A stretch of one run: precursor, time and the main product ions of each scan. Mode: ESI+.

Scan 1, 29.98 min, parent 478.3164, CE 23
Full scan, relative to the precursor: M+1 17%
88.9782 100
197.2092 65
228.9640 78
447.3885 75

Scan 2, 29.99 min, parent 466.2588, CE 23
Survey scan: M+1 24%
53.2718 81
56.1619 76
57.1742 76
65.5207 78
66.7175 72
73.2158 76
80.4080 76
87.2601 74
87.6633 80
91.9370 81
109.8358 80
117.6849 70
128.6499 100
136.6294 76
162.5733 84
228.7034 95
236.3449 78
345.8953 73

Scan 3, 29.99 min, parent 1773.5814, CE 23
172.5218 43
202.0893 100
294.7429 54
724.4034 51

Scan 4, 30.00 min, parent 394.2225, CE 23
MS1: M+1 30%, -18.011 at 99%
63.0294 55
75.8891 46
77.9457 51
121.9379 46
188.0974 62
202.0895 100
288.1601 59

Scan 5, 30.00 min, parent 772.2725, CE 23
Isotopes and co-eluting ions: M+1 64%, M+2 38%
181.0419 31
221.0841 35
228.9588 100
228.9741 72
295.1036 42
525.5427 33
597.5703 28
703.9774 31

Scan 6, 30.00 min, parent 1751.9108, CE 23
167.8295 79
268.6268 78
435.4577 88
609.8771 80
690.2946 87
1478.3365 100

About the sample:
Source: Homo sapiens
Instrument: Thermo Orbitrap Exploris 240
Run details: time: 48 hours post infection; treatment: HCMV infection (TB40/E-GFP); material: cultured fibroblast cells; strain: HFF-hTERT fibroblasts; chromatography: Reversed phase; Phenomenex Kinetex C18 (100 x 2.1mm,2.6um)
Project: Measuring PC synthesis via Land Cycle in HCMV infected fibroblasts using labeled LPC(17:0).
